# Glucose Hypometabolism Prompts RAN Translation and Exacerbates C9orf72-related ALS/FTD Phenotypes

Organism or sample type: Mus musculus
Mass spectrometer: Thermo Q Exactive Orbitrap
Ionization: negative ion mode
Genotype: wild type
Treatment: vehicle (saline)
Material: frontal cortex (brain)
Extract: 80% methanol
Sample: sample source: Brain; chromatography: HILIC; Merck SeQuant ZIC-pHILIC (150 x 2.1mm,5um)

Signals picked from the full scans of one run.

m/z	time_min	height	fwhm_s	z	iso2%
89.024	0.16	1.5e6	20	-	-
94.980	0.47	4.7e5	119	-	-
155.002	0.66	8.1e5	5	-	-
155.002	0.79	7.9e5	15	-	-
155.002	1.07	7.6e5	17	-	-
88.004	1.07	4.4e5	8	-	-
89.024	1.25	1.2e6	10	-	-
155.002	1.34	7.2e5	8	-	-
155.002	1.44	7.8e5	19	-	-
88.004	1.48	4.6e5	37	-	-
89.024	1.76	1.3e6	25	-	-
88.004	1.76	4.7e5	28	-	-
155.002	2.00	7.2e5	20	-	-
168.989	2.22	2.9e6	8	1	-
212.979	2.22	2.5e6	9	1	-
89.024	2.22	1.3e6	20	-	-
88.004	2.22	5.0e5	48	-	-
89.024	2.48	1.2e6	12	-	-
155.002	2.52	7.1e5	15	-	-
89.024	2.63	1.1e6	5	-	-
151.040	2.66	3.8e5	13	1	-
121.029	2.70	5.0e5	7	1	-
155.002	2.77	6.8e5	12	-	-
239.032	2.86	5.7e5	8	1	-
143.108	2.86	4.5e5	13	1	-
242.176	2.90	3.9e5	5	1	-
155.002	2.92	6.9e5	9	-	-
155.002	3.04	6.5e5	5	-	-
155.002	3.13	6.9e5	5	-	-
117.019	3.24	4.6e5	4	-	-
114.989	3.26	4.1e5	6	-	-
89.024	3.28	1.2e6	40	-	-
117.019	3.30	5.1e5	11	-	-
112.981	3.32	8.3e5	13	-	-
101.024	3.32	4.0e5	54	-	-
112.985	3.36	1.5e8	10	1	-
128.035	3.36	5.3e6	5	-	-
88.004	3.38	5.0e5	36	-	-
226.978	3.40	5.0e6	14	1	1
112.982	3.40	1.3e6	16	-	-
112.981	3.40	1.1e6	19	-	-
174.986	3.40	8.9e5	28	1	-
113.018	3.40	5.8e5	16	-	-
248.960	3.40	4.9e5	13	1	-
112.990	3.42	1.0e6	20	-	-
112.954	3.42	6.5e5	18	-	-
194.988	3.42	4.5e5	19	-	-
112.991	3.42	3.8e5	21	-	-
114.989	3.45	7.1e5	14	-	-
113.017	3.47	7.0e5	15	-	-
128.035	3.49	5.7e6	7	-	-
112.954	3.53	4.0e5	14	-	-
155.002	3.55	7.8e5	37	-	-
121.041	3.59	4.1e5	19	1	-
137.024	3.81	6.6e5	17	1	-
88.004	3.85	4.5e5	29	-	-
89.024	3.96	1.1e6	9	-	-
89.024	4.08	1.1e6	9	-	-
188.986	4.10	4.3e5	14	1	5
89.024	4.12	9.7e5	7	-	-
155.002	4.12	7.7e5	28	-	-
131.071	4.24	9.5e5	20	1	-
89.024	4.28	1.0e6	12	-	-
155.002	4.53	7.6e5	24	-	-
111.020	4.75	6.2e6	13	1	-
89.024	4.80	1.1e6	15	-	-
155.002	4.80	7.5e5	13	-	-
233.103	4.84	2.7e6	15	1	1
101.024	4.99	3.9e5	56	-	-
89.024	5.12	1.1e6	18	-	-
88.004	5.16	4.8e5	10	-	-
112.051	5.18	9.8e5	5	-	-
190.054	5.20	2.3e6	13	1	4
542.175	5.20	1.3e6	21	1	-
540.175	5.20	1.3e6	21	-	-
637.159	5.20	3.9e5	23	-	-
457.151	5.20	3.8e5	12	1	-
326.126	5.20	3.8e5	19	-	-
89.024	5.22	1.2e6	6	-	-
121.029	5.23	6.7e5	21	1	-
135.044	5.23	5.2e5	20	1	-
130.087	5.23	5.2e5	7	-	-
312.095	5.23	4.0e5	17	1	-
326.110	5.25	8.4e7	17	1	2
134.047	5.25	2.8e7	19	1	-
266.089	5.25	1.6e7	17	1	1
302.066	5.25	7.6e6	19	1	31
533.186	5.25	2.8e6	15	1	3
135.050	5.25	1.6e6	19	1	-
808.268	5.25	4.1e5	17	1	8
541.171	5.27	5.5e6	21	-	-
329.085	5.27	2.3e6	21	-	-
348.092	5.27	7.0e5	21	1	-
178.051	5.27	4.8e5	12	-	-
88.004	5.33	5.0e5	40	-	-
117.056	5.35	1.8e6	14	1	-
130.087	5.35	4.7e5	8	-	-
155.002	5.37	9.5e5	35	-	-
89.024	5.47	1.3e6	17	-	-
89.024	5.56	1.1e6	6	-	-
